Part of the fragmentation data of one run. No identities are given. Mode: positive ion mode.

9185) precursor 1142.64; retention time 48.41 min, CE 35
1097.550[100.0], 1124.297[20.4], 1123.416[20.0], 685.467[15.7], 1065.557[14.1], 1011.576[14.0], 1125.807[13.3], 1010.941[13.1], 1107.915[11.6], 816.821[11.5], 984.640[11.1], 674.570[10.8], 804.480[10.6], 955.726[10.5], 711.428[10.4], 851.229[10.2], 595.394[8.4], 1128.392[7.6], 583.280[7.4], 843.169[7.2], 567.342[6.8], 942.598[5.6], 1124.987[4.8]

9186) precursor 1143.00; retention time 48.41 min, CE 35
1125.229[100.0], 1097.390[90.8], 1084.876[87.3], 1122.675[86.1], 909.336[55.5], 1113.839[51.7], 1064.466[49.7], 1013.748[49.2], 1117.693[48.4], 1129.370[43.1], 1125.853[36.7], 1079.388[28.3], 691.781[24.8], 933.576[24.7], 1114.755[23.0], 692.457[22.8], 508.669[21.9], 1098.478[20.4], 625.637[20.2], 450.204[20.2], 1054.578[20.2], 1034.244[17.8], 640.768[17.4], 1133.817[16.8], 827.860[16.2], 659.172[15.6], 1131.305[14.0], 899.765[13.4], 556.020[10.3], 607.053[9.7], 1123.807[9.4], 636.540[9.1], 512.053[7.5], 943.975[7.4], 553.355[7.1], 1040.870[6.7]

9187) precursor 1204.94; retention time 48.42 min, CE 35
1163.283[100.0], 1169.125[84.4], 1187.505[67.4], 1102.719[42.8], 1171.688[35.6], 854.461[27.9], 805.832[25.2], 1147.357[23.8], 793.460[23.4], 859.613[20.3], 615.948[18.0], 730.805[17.7], 819.550[17.1], 647.436[14.5], 1041.265[13.1], 1004.972[12.8], 1177.351[11.0], 473.391[10.6], 743.603[9.1], 719.327[9.1], 1174.797[9.0], 654.421[5.9], 671.406[5.9], 440.222[4.1]

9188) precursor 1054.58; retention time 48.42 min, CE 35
826.479[100.0], 928.447[87.5], 808.469[49.0], 1036.524[46.6], 696.937[45.5], 797.901[34.8]

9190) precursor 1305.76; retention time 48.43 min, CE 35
1279.413[100.0], 1257.977[29.3], 1272.369[25.8], 1242.441[20.9], 1288.856[17.8], 909.077[17.8], 1286.512[13.6], 1151.769[12.8], 1265.397[9.7], 1094.739[8.1], 1133.151[7.3], 1256.515[6.9], 1236.690[5.7], 1237.787[5.6], 1276.522[5.2], 1216.040[5.1], 776.461[4.7], 1248.834[4.3], 1240.159[4.2], 1269.879[4.1], 1282.898[4.1], 1268.567[4.0]

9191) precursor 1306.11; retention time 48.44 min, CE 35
1279.683[100.0], 1272.739[45.5], 1258.065[36.5], 1288.927[25.5], 909.145[14.7], 1151.920[14.0], 1265.091[10.3], 1237.828[9.8], 1216.198[9.6], 1133.391[8.0], 1236.810[8.0], 1242.600[7.8], 1142.865[5.8], 1280.376[5.0], 899.712[4.8], 839.155[4.8], 1240.148[4.3], 1190.857[4.3], 1153.025[4.3], 616.040[4.2], 1132.573[4.2]

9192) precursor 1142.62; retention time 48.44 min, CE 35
1097.448[100.0], 1008.291[80.2], 910.481[63.5], 731.739[59.9], 1085.558[59.7], 1098.586[52.1], 1023.960[51.3], 1106.782[48.9], 1069.541[43.6], 624.235[40.8], 1127.376[37.9], 737.372[25.9], 749.217[23.9], 1020.646[17.8], 944.242[17.7], 1011.724[17.1], 686.317[14.9], 1122.708[11.7], 892.530[11.5], 797.664[11.4], 1101.368[10.5], 917.455[6.3], 419.440[4.4]

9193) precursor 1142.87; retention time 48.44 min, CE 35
1096.727[100.0], 1097.658[77.5], 909.197[64.6], 1127.018[50.1], 1109.435[49.1], 1118.474[43.4], 1124.482[42.7], 1066.130[41.4], 1113.601[31.1], 730.656[26.1], 1060.042[25.4], 1087.523[25.3], 1021.601[21.4], 632.953[20.0], 324.237[17.8], 956.698[16.5], 1084.766[16.4], 708.520[15.8], 921.675[15.6], 553.443[15.1], 796.130[14.4], 1041.909[14.2], 1119.184[11.6], 1088.243[11.5], 1098.629[11.4], 985.638[11.0], 1083.546[10.8], 512.307[10.3], 1094.946[9.6], 1065.176[9.1], 899.414[9.0], 917.785[8.9], 508.990[7.5], 1037.698[6.3], 1025.634[6.1], 973.793[5.9]

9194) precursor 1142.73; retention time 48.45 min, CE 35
766.662[100.0], 1106.829[45.7], 1023.113[45.2], 885.167[38.4], 664.228[35.5], 473.205[26.0], 322.177[13.6], 1100.636[13.2], 610.744[10.5], 1069.582[9.3], 1114.650[8.7], 508.300[4.1]

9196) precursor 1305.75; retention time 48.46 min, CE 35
1279.471[100.0], 1272.441[41.8], 1288.777[28.2], 1236.598[16.6], 1151.655[11.0], 1187.811[9.9], 1286.638[9.7], 1258.004[8.9], 1276.562[8.7], 1284.949[7.7], 1280.134[7.1], 908.960[6.9], 1242.718[6.9], 1094.865[6.8], 1133.573[5.9], 899.216[5.7], 1077.912[5.7], 1237.686[5.0], 1268.075[4.6], 1287.367[4.6], 731.422[4.5], 1095.872[4.2]

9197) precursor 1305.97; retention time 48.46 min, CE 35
1279.551[100.0], 1272.607[30.3], 1258.035[23.8], 1288.812[15.6], 909.130[15.1], 1151.659[13.9], 1133.390[12.0], 1237.067[11.8], 1094.916[7.4], 1264.870[6.4], 1273.635[5.7], 1242.545[5.4], 1034.666[5.2], 731.246[5.0], 1280.496[4.9], 1238.052[4.8], 1152.867[4.0], 898.706[4.0]

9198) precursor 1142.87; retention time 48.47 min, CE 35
1113.480[100.0], 1097.374[67.0], 1122.893[59.1], 637.472[40.2], 1055.592[28.9], 921.418[27.6], 909.380[26.8], 1089.384[26.1], 1111.384[25.9], 664.799[24.3], 1030.599[24.1], 917.709[23.7], 1120.003[19.2], 1128.917[15.3], 852.202[13.2], 893.378[11.7], 831.194[11.6], 512.177[10.2], 593.476[9.5], 620.629[9.4], 543.500[8.0], 1140.409[6.8], 1100.716[6.7], 801.123[6.7], 843.657[4.7], 1125.449[4.0]

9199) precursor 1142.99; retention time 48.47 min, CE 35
1097.256[100.0], 1113.629[48.1], 1125.241[28.1], 1059.885[25.0], 1057.790[16.7], 1013.988[14.2], 1111.286[11.6], 909.203[11.5], 1123.434[11.4], 898.706[9.9], 1076.147[8.6], 788.224[8.2], 1028.489[7.6], 863.935[6.8], 973.772[5.4], 899.375[4.9], 742.698[4.9], 917.585[4.8], 432.803[4.5], 1034.776[4.5], 1041.737[4.3], 1103.931[4.0]

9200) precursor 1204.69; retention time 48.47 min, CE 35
942.865[100.0], 1186.724[91.4], 715.199[80.6], 1185.649[79.8], 828.604[64.1], 1159.513[59.4], 944.298[53.4], 1133.886[52.4], 1181.849[48.9], 780.771[48.5], 1144.074[44.9], 559.694[40.4], 1174.512[39.5], 719.790[38.9], 894.684[33.9], 623.682[32.4], 895.891[31.9], 721.430[31.2], 1158.656[31.0], 1187.691[29.7], 1176.469[27.0], 436.768[26.5], 958.718[25.0], 415.300[24.3], 760.728[23.7], 744.741[18.6], 1175.520[18.1], 553.316[18.0], 1016.150[18.0], 1035.002[17.4], 499.204[16.1], 732.486[16.0], 922.601[13.1], 1201.795[12.1], 983.193[11.8], 898.957[10.8]

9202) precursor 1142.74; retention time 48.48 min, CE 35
1126.250[100.0], 957.951[38.4], 1070.788[37.7], 1077.464[29.0], 1098.778[28.6], 752.713[19.3], 477.431[17.9], 825.594[17.5], 849.420[12.2], 1097.857[9.6], 906.478[7.8], 643.451[5.3]

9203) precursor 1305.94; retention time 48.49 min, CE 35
1279.554[100.0], 1288.772[34.2], 1272.674[33.5], 1258.119[23.8], 1236.656[12.5], 1151.839[11.4], 908.989[10.2], 1133.116[9.2], 1216.418[9.0], 1282.567[8.0], 1265.285[7.5], 1287.091[6.4], 1152.822[5.8], 1133.792[5.7], 898.753[5.5], 1188.180[4.9], 1235.214[4.8], 1084.154[4.6], 1237.947[4.3], 1266.649[4.3]

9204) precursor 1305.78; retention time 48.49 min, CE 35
1279.518[100.0], 1272.625[44.8], 1288.787[35.0], 1257.853[29.8], 909.285[22.7], 1151.725[22.4], 839.024[12.7], 1264.743[12.3], 1216.192[11.5], 1237.902[11.4], 731.290[9.4], 1094.241[9.1], 1083.998[8.2], 1275.755[8.1], 1265.647[7.3], 1152.750[6.6], 898.780[6.5], 1034.570[6.3], 1077.011[6.1], 1206.868[6.0], 1287.169[5.7], 1276.728[5.6], 1280.693[5.5], 1236.787[5.4], 838.062[5.1], 1295.629[5.0], 1040.902[4.9], 1262.970[4.9], 1201.850[4.8], 1247.489[4.8], 1117.406[4.8], 1206.109[4.8], 1209.319[4.8], 821.434[4.5], 1277.924[4.2], 1244.959[4.1]

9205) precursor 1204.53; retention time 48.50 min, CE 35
1186.421[100.0], 1163.506[36.2], 1185.399[30.9], 1187.782[30.2], 777.499[25.3], 1118.925[24.1], 1175.562[22.7], 1187.115[22.7], 1004.097[22.4], 994.186[20.9], 1099.350[20.5], 824.776[19.4], 675.116[18.3], 608.829[16.9], 1134.242[15.0], 828.893[15.0], 1090.736[14.1], 889.046[13.5], 1072.413[13.3], 1103.711[12.6], 1031.766[12.3], 1009.610[12.1], 529.788[11.2], 867.588[11.2], 759.467[10.9], 732.434[10.4], 731.498[9.9], 746.646[9.9], 440.325[9.6], 1093.892[8.9], 1160.542[8.6], 706.202[8.4], 1161.692[7.8], 722.594[7.8], 800.133[7.6], 1064.537[7.0]

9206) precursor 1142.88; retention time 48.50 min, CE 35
1083.997[100.0], 1099.331[42.6], 1043.653[34.5], 1041.203[29.3], 823.461[26.4], 673.544[23.5], 915.575[23.2], 1114.478[22.3], 719.820[21.9], 1072.161[20.1], 842.492[20.0], 833.643[19.2], 1070.907[14.1], 730.367[13.2], 360.154[11.3], 1129.531[10.9], 379.004[9.9], 427.002[8.1], 546.591[4.9], 992.152[4.8]

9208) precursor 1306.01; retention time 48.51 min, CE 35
1279.520[100.0], 1272.673[49.2], 1288.865[23.1], 1258.076[20.1], 1236.936[14.3], 1151.779[12.9], 1117.217[11.7], 909.149[9.2], 1133.064[7.9], 1242.878[7.5], 1190.701[7.4], 1280.594[7.0], 1094.746[6.9], 1216.672[6.9], 1286.207[6.6], 1276.744[6.5], 1273.902[6.4], 1165.973[5.6], 1265.912[5.5], 1284.837[5.0], 1034.836[4.9], 1264.741[4.9], 1238.946[4.9], 882.647[4.8], 1253.357[4.4], 1209.740[4.1], 1270.116[4.1], 1119.281[4.0]

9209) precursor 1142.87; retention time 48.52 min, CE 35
1097.108[100.0], 1113.542[81.8], 973.884[57.2], 1083.999[38.4], 933.307[29.9], 818.090[25.2], 963.175[24.7], 898.555[24.3], 835.926[19.6], 636.461[18.8], 687.516[17.9], 782.358[15.5], 1127.140[15.1], 909.784[13.6], 686.667[13.1], 1121.775[12.9], 524.902[12.8], 607.548[12.4], 1040.919[12.2], 830.456[11.4], 1114.594[11.0], 629.103[10.0], 743.515[9.9], 654.483[9.6], 713.392[7.4], 494.030[7.4], 1034.169[7.0], 1129.394[7.0], 952.483[6.8], 567.394[6.3], 1021.361[5.8], 566.371[5.8], 1023.718[5.8], 824.525[5.6], 1094.518[4.7], 1007.589[4.3]

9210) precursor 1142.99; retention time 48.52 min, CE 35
1125.803[100.0], 1122.849[86.4], 1079.386[79.8], 1036.393[66.7], 1114.151[59.0], 993.390[45.2], 885.238[40.9], 1099.500[40.7], 996.924[39.7], 1045.785[39.2], 1113.187[33.2], 773.642[29.3], 1051.803[28.6], 1115.056[27.8], 1088.265[25.7], 1014.943[25.7], 1096.958[24.6], 1024.867[23.3], 1100.258[22.6], 1084.643[21.2], 731.182[18.7], 576.975[18.6], 990.381[17.6], 688.674[17.0], 1103.568[15.7], 528.203[15.5], 1118.279[15.0], 860.564[14.7], 1116.762[14.6], 875.741[14.1], 1064.917[13.5], 960.421[13.4], 998.345[13.4], 956.340[12.8], 958.663[12.0], 1053.054[11.8]

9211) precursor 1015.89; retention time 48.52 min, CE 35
552.944[100.0], 909.349[56.4], 902.670[44.2], 1000.311[30.2], 998.442[28.9], 593.400[22.1]

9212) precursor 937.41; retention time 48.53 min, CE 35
831.935[100.0], 848.878[78.6], 874.650[55.2], 910.589[52.4], 880.946[52.0], 897.272[49.6], 798.759[49.2], 881.852[49.2]

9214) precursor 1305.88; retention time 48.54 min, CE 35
1279.449[100.0], 1272.724[28.8], 1257.932[17.6], 1133.396[16.0], 1288.885[13.8], 1151.828[13.5], 1209.464[9.4], 1216.474[8.5], 909.088[7.8], 1286.729[7.1], 1258.792[6.2], 1237.962[5.4], 1094.745[5.4], 1152.874[5.2], 1266.589[4.9], 1194.472[4.8], 1230.664[4.4]

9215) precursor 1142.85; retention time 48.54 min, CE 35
1122.688[100.0], 1122.014[98.1], 1113.807[46.9], 1097.606[42.6], 1111.999[36.3], 1095.089[29.5], 835.372[25.1], 838.645[24.7], 1068.551[22.0], 799.669[14.8], 1123.800[13.0], 676.158[12.9], 1120.567[12.9], 898.993[12.4], 873.533[11.5], 1079.720[10.8], 713.396[10.7], 923.454[10.2], 1074.251[9.7], 973.634[9.3], 1126.729[9.3], 1032.488[8.7], 962.922[8.4], 634.501[8.1], 1118.266[8.0], 730.735[7.4], 659.541[6.7], 547.969[6.6], 1125.261[6.5], 1041.850[6.3], 941.818[6.1], 881.901[6.0], 1099.123[6.0], 976.821[5.9], 666.489[5.9], 981.051[5.8]

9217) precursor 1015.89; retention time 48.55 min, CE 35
916.523[100.0]

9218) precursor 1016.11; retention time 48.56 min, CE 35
983.261[100.0], 999.714[85.3], 813.404[78.3], 638.710[60.8], 848.585[37.2]

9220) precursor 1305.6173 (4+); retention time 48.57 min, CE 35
1279.614[100.0], 1399.384[60.3], 1977.042[59.6], 1995.202[53.9], 1535.274[51.6], 1340.454[47.3], 1362.986[45.5], 1257.899[44.3], 1970.291[39.4], 1993.082[39.3], 1373.320[36.3], 1331.028[34.4], 1920.917[34.3], 1979.545[32.9], 1997.907[27.1], 1449.829[25.7], 1994.071[24.4], 1272.735[23.9], 1951.257[20.7], 1337.655[20.2], 1484.670[20.1], 1288.789[19.5], 1450.672[18.3], 1449.138[17.6], 909.547[16.4], 1988.063[16.3], 1906.088[16.2], 1151.802[16.1], 1428.328[16.0], 838.961[15.7], 1133.131[15.6], 1509.676[14.9], 1505.982[14.5], 1620.796[14.4], 1521.273[13.7], 1444.781[13.5]

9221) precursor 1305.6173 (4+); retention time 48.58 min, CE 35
1279.603[100.0], 1449.630[56.8], 1399.447[52.2], 1535.277[44.3], 1906.457[42.2], 1990.557[28.8], 1272.604[27.8], 1999.815[25.9], 1288.751[25.3], 1331.286[25.2], 1920.770[23.6], 1987.961[22.8], 1373.317[21.3], 1340.638[20.5], 1258.077[17.3], 1959.394[15.7], 1956.139[15.4], 1460.976[15.2], 1363.505[14.4], 1818.006[13.2], 1965.353[13.0], 1941.987[12.5], 1979.539[12.1], 909.068[11.9], 1151.876[11.1], 1216.100[10.6], 1841.641[9.3], 1408.879[9.0], 1362.744[8.8], 1209.458[8.8], 1274.874[8.5], 1603.049[8.4], 1286.469[8.1], 1981.959[8.1], 1484.257[7.9], 1996.816[7.7]

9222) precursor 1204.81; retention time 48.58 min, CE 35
1169.139[100.0], 1155.416[51.9], 1137.022[44.3], 948.780[34.7], 1180.909[30.9], 1002.642[26.5], 893.742[26.2], 1174.779[21.5], 576.484[21.5], 1168.409[17.9], 1170.752[17.2], 1018.670[15.8], 1188.011[15.2], 1151.477[14.8], 539.460[12.7], 995.651[11.1], 1076.955[10.3], 1148.380[9.8], 1186.669[9.6], 1154.574[9.5], 1067.787[9.5], 494.322[6.5], 771.897[6.5], 1094.731[5.7], 1187.276[5.0], 1162.064[4.6]

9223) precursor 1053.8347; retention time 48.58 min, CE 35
1035.604[100.0], 847.451[88.5], 507.989[84.0], 909.735[81.2], 940.723[72.5], 761.439[71.0], 790.476[70.0]

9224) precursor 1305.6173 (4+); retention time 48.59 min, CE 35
1962.242[100.0], 1957.773[78.2], 1972.112[56.0], 1892.502[45.7], 1909.118[36.7], 1921.772[34.4], 1925.965[32.8], 1891.896[29.3], 1980.330[18.3], 1984.793[18.1], 1855.354[18.0], 1938.959[15.5], 1279.441[15.4], 1961.359[14.8], 1963.435[13.2], 1993.165[12.9], 1983.149[12.6], 1998.039[12.4], 1955.207[12.2], 1399.270[10.9], 1340.617[10.8], 1831.119[10.5], 1971.354[9.8], 1973.198[8.5], 1991.808[8.3], 1999.915[7.8], 1288.708[7.4], 1922.563[7.3], 1912.225[7.2], 1995.740[7.1], 909.047[6.5], 1287.551[6.5], 1994.266[6.4], 1535.171[6.0], 1981.757[5.8], 1608.697[5.8]

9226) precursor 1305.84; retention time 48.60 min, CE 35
1279.524[100.0], 1272.596[66.5], 1257.975[18.0], 909.057[16.0], 1133.190[12.4], 1237.491[10.3], 1151.872[9.8], 1256.722[9.1], 1238.242[7.9], 1094.853[7.7], 1276.700[6.6], 1259.393[5.7], 839.493[5.4], 1287.675[5.3], 1205.704[5.3], 898.422[5.0], 1204.796[5.0], 1152.953[4.8], 1265.156[4.7], 921.653[4.7], 1283.056[4.7], 821.532[4.7], 804.610[4.6], 1083.967[4.4], 1288.736[4.2]

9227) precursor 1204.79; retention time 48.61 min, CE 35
1161.603[100.0], 1158.060[78.8], 897.920[75.2], 850.459[74.1], 1187.710[64.6], 1139.433[58.1], 1146.592[46.9], 495.416[44.7], 506.497[44.6], 1075.218[42.3], 898.826[40.8], 1141.634[40.8], 1069.531[40.3], 1136.596[39.8], 781.959[39.2], 1070.362[38.0], 1024.914[33.2], 897.134[31.3], 1091.254[28.8], 908.292[28.7], 1119.653[28.0], 1186.222[26.6], 1067.622[26.5], 759.860[26.2], 534.311[25.5], 678.424[23.6], 939.294[23.1], 731.602[21.0], 777.686[20.6], 376.857[20.1], 861.497[16.9], 732.474[16.9], 927.413[16.1], 1077.577[13.9], 1151.748[13.9], 876.638[13.7]

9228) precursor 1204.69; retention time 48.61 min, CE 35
1068.994[100.0], 1040.024[53.7], 1118.395[41.9], 1119.787[33.9], 932.251[26.6], 1158.781[26.3], 893.639[24.8], 371.391[21.9], 1150.121[21.0], 726.485[20.6], 1143.750[19.7], 994.703[18.7], 1186.434[17.3], 777.843[16.5], 1128.537[13.1], 966.570[12.5], 1153.660[6.6], 1018.654[6.6], 752.386[6.6], 1120.896[5.5], 1183.532[4.1]

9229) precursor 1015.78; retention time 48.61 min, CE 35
944.858[100.0], 994.453[99.6], 848.318[85.8], 941.251[68.7], 805.856[59.5], 904.038[47.8], 706.428[37.0], 696.361[33.4], 783.066[33.2], 913.771[33.1], 993.578[30.1], 719.675[22.9], 728.244[22.6], 524.061[17.6], 966.617[13.5], 981.472[11.3], 988.765[10.2], 501.013[9.6]

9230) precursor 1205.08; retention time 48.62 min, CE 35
1187.568[100.0], 1186.941[35.9], 1189.060[32.9], 1184.188[27.4], 995.047[20.1], 704.698[16.2], 721.515[14.9], 728.460[13.8], 777.903[12.8], 977.568[10.3], 909.505[10.2], 893.892[9.8], 1196.622[9.5], 525.089[8.9], 637.237[7.7], 813.666[6.8], 758.789[6.4], 722.526[4.7], 1005.634[4.4]

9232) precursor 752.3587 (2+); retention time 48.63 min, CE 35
1034.482[100.0], 470.430[23.4], 953.259[7.8], 590.495[6.8], 705.409[6.7], 589.421[6.1], 892.697[5.4], 1032.898[5.3], 1017.368[5.1], 863.347[5.0], 824.281[4.9], 690.594[4.9], 681.410[4.8], 734.165[4.5], 833.351[4.5], 725.806[4.1], 431.337[4.1]

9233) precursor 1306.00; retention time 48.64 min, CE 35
1279.520[100.0], 1258.082[33.5], 1272.723[26.5], 1151.789[17.7], 1288.854[17.2], 1133.229[14.3], 1216.384[11.3], 1242.735[9.7], 1094.718[9.0], 1264.988[8.0], 1237.850[7.9], 1280.542[6.9], 1153.067[6.6], 1285.184[6.4], 909.183[6.3], 1188.030[6.0], 1084.412[5.9], 1266.034[5.1], 941.289[4.6], 1276.758[4.4]

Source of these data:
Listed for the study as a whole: food metagenome, blank sample
Instrument: LTQ-FT (Thermo Fisher Scientific)
Run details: food: Pork hum; organism: food metagenome
Dataset: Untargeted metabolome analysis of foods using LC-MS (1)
